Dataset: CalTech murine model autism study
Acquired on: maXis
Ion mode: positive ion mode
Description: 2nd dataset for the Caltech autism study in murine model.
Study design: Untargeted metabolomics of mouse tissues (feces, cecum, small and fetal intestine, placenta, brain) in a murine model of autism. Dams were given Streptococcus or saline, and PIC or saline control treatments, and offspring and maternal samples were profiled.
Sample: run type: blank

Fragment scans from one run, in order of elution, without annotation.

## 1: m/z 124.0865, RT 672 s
124.087 = 100
115.965 = 5

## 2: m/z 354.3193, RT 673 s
331.305 = 100
354.318 = 86
332.295 = 41
117.074 = 27
77.006 = 25
313.299 = 18
79.057 = 15
112.049 = 15
222.896 = 14
337.065 = 14

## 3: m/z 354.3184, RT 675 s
354.317 = 100
331.303 = 57
147.082 = 24
121.069 = 17
314.306 = 15
100.064 = 13
189.166 = 13
332.330 = 12
75.025 = 12
87.047 = 12

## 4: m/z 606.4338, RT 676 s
87.043 = 100
606.433 = 75
117.093 = 62
603.486 = 47
178.131 = 46
256.299 = 42
603.415 = 39
177.127 = 38
121.064 = 35
263.162 = 34

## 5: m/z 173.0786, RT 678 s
173.078 = 100
137.967 = 8
130.929 = 6
167.953 = 6
95.081 = 6
155.104 = 5
122.021 = 5

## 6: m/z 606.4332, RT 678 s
87.046 = 100
177.126 = 71
606.437 = 40
263.159 = 35
178.130 = 28
604.385 = 26
531.271 = 20
117.079 = 20
295.135 = 18
229.134 = 17

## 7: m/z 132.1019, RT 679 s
86.100 = 100
132.105 = 99
106.015 = 84
97.009 = 32
120.024 = 28
98.004 = 26
100.016 = 25
111.022 = 23
112.018 = 23
121.964 = 18

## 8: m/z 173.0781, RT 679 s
173.078 = 100
149.940 = 15
131.929 = 13
148.949 = 7
154.122 = 6
167.953 = 5

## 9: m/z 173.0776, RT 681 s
173.077 = 100
131.929 = 9
150.970 = 9
155.978 = 7
153.958 = 5
169.939 = 5

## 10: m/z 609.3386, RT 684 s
609.341 = 100
225.045 = 23
371.104 = 23
299.066 = 13
372.105 = 11
224.070 = 11
355.065 = 10
155.089 = 9
359.032 = 9
87.042 = 9

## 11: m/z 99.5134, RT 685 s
99.512 = 100
97.509 = 42
97.099 = 27
97.012 = 19
90.948 = 14

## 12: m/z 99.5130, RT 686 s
97.009 = 100
88.006 = 20
86.997 = 16
92.942 = 12
74.939 = 9

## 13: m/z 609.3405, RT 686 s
609.340 = 100
606.428 = 20
203.124 = 12
225.043 = 11
355.070 = 10
223.061 = 8
458.885 = 8
557.228 = 8
101.094 = 7
226.046 = 7

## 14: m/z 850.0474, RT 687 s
808.001 = 100
850.044 = 42
809.004 = 25
655.978 = 10
809.990 = 9
479.039 = 9
847.456 = 8
313.075 = 7
240.225 = 7
846.579 = 7

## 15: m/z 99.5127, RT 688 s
97.009 = 100
96.008 = 55
99.512 = 50
87.007 = 37
97.512 = 27
97.529 = 16
88.505 = 11

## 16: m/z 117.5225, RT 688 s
76.933 = 100
89.906 = 55

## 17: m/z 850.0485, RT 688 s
808.007 = 100
850.049 = 33
808.993 = 16
543.962 = 14
846.588 = 11
185.953 = 9
675.996 = 9
359.944 = 7
200.122 = 6
117.092 = 5

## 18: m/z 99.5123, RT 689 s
97.009 = 100
87.002 = 55
98.010 = 40
96.010 = 37
88.008 = 32
87.031 = 28

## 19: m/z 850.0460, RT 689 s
808.006 = 100
850.049 = 30
675.982 = 11
808.987 = 8
655.763 = 8
87.041 = 7
431.932 = 6
846.605 = 6
540.042 = 6
641.985 = 5

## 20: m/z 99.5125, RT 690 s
97.010 = 100
88.010 = 22
87.005 = 21
96.011 = 20
97.110 = 15
98.006 = 15
80.934 = 13
89.002 = 12

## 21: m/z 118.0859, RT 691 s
118.086 = 100
117.960 = 16
116.972 = 11
118.120 = 9
118.043 = 4

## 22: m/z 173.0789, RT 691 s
173.081 = 100
87.043 = 14
149.944 = 12
159.100 = 10
157.122 = 10
144.100 = 9
151.936 = 9
133.933 = 8
155.979 = 8

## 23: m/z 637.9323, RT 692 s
637.933 = 100
635.451 = 64
87.044 = 52
635.974 = 47
88.048 = 13
635.501 = 12
203.128 = 11
81.032 = 10
117.091 = 10
101.094 = 10

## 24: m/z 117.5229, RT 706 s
116.973 = 100
117.957 = 22

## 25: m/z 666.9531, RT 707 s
666.953 = 100
664.478 = 49
664.976 = 41
87.044 = 22
200.123 = 14
203.131 = 12
287.182 = 11
261.168 = 10
117.094 = 10
284.707 = 5

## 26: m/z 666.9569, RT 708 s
666.958 = 100
87.044 = 87
664.474 = 73
664.975 = 36
203.127 = 18
117.092 = 14
145.085 = 11
332.096 = 8
341.317 = 8
649.404 = 7

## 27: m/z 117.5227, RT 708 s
94.944 = 100
104.940 = 40

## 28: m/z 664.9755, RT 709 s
87.044 = 100
664.977 = 32
203.132 = 24
118.087 = 10
229.139 = 10
149.989 = 8
157.087 = 8
341.321 = 8
391.302 = 8
545.357 = 8

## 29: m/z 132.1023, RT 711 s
132.099 = 100
86.095 = 74
112.020 = 52
111.022 = 33
88.006 = 30
106.015 = 28
109.016 = 27
107.010 = 19
97.011 = 14
116.848 = 14

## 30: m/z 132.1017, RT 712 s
111.021 = 100
97.009 = 88
86.098 = 77
132.100 = 65
121.023 = 50
120.025 = 50
121.964 = 48
107.013 = 45
112.020 = 44
88.003 = 23

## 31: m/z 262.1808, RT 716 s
262.183 = 100
80.949 = 10
180.874 = 10
171.098 = 8
165.105 = 7
199.938 = 7
209.899 = 6
246.072 = 5
165.124 = 5
245.196 = 4

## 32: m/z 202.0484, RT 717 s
202.047 = 100
120.061 = 43
135.988 = 12
87.030 = 11
177.954 = 11
164.069 = 10
141.933 = 10
167.107 = 9
121.055 = 8
160.913 = 8

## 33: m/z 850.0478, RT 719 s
807.996 = 100
850.055 = 32
675.986 = 14
809.005 = 12
246.915 = 7
236.958 = 7
245.939 = 7
339.931 = 6
655.967 = 5
247.004 = 5

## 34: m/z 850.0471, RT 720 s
808.000 = 100
850.038 = 52
809.002 = 15
391.931 = 13
693.986 = 11
554.692 = 11
563.962 = 10
207.103 = 8
80.947 = 8
503.008 = 8

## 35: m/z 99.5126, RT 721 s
97.008 = 100
88.007 = 35
96.008 = 34
98.011 = 14
97.090 = 10

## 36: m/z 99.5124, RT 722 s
98.011 = 100
97.014 = 35
74.936 = 29

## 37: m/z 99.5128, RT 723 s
97.010 = 100
88.004 = 45
92.950 = 14
98.008 = 10

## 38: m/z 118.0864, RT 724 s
118.086 = 100
94.935 = 4

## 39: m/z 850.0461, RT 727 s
808.001 = 100
850.051 = 58
808.991 = 17
675.987 = 16
846.592 = 12
283.119 = 9
321.229 = 7
809.992 = 7
846.071 = 6
442.000 = 6

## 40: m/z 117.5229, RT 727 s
103.953 = 100
76.935 = 72

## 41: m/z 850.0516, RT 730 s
807.997 = 100
850.047 = 35
809.002 = 20
675.976 = 14
846.577 = 6
225.051 = 5
197.015 = 5
543.972 = 4
175.987 = 4
258.124 = 4

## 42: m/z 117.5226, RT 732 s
98.963 = 100
91.051 = 73
76.953 = 64

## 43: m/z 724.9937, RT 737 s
724.997 = 100
87.044 = 69
722.517 = 67
723.016 = 56
203.128 = 30
233.179 = 7
175.138 = 7
533.319 = 7
313.281 = 6
704.470 = 6

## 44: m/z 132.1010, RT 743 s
132.103 = 100
97.009 = 56
86.097 = 38
111.021 = 33
112.016 = 26
106.014 = 20
120.026 = 19
100.014 = 15
115.960 = 15
107.012 = 13

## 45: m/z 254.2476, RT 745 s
254.246 = 100
175.872 = 15
212.236 = 15
143.087 = 11
82.025 = 11
195.211 = 9
137.097 = 9
172.100 = 8
233.049 = 7
233.898 = 7

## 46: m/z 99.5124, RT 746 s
97.008 = 100
98.009 = 32
88.005 = 30
91.003 = 21
87.004 = 16

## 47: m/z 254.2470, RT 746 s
254.249 = 100
212.241 = 21
172.094 = 20
180.103 = 12
133.102 = 10
111.119 = 9
157.079 = 8
212.085 = 8
237.003 = 7
155.101 = 6

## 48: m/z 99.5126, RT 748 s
97.009 = 100
89.003 = 22
87.005 = 16
74.936 = 9

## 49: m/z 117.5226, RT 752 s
100.040 = 100
76.932 = 92
76.038 = 82
115.968 = 62

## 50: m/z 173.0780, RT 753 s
173.076 = 100
116.972 = 18
167.951 = 13
169.949 = 13
123.082 = 11
150.012 = 9
142.962 = 5

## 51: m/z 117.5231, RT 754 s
77.923 = 100
94.943 = 95
114.957 = 91
89.907 = 86
76.932 = 82

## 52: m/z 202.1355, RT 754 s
120.058 = 100
202.138 = 44
143.107 = 14
161.973 = 12
162.910 = 12
137.048 = 11
136.985 = 10
155.081 = 10
120.997 = 10
123.080 = 10

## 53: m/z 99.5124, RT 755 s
97.008 = 100
88.004 = 36
82.029 = 17
98.007 = 17

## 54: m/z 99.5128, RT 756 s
97.010 = 100
88.004 = 18
98.008 = 16
87.004 = 10
96.103 = 5
93.122 = 4

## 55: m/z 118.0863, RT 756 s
118.087 = 100
94.947 = 10

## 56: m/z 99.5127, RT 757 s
97.011 = 100
88.004 = 72
98.009 = 33
91.008 = 21
80.941 = 19
87.003 = 17
89.002 = 17
78.999 = 15

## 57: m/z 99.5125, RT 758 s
97.010 = 100
92.950 = 24
81.068 = 17
87.994 = 14
88.006 = 14

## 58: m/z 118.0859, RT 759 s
118.087 = 100
76.935 = 7

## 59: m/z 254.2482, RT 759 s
254.247 = 100
212.238 = 19
176.112 = 13
172.093 = 11
171.111 = 8
151.101 = 7
109.103 = 7
137.095 = 7
193.119 = 6

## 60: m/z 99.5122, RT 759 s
97.010 = 100
87.003 = 46
98.007 = 37
88.003 = 29
96.006 = 26
94.944 = 17
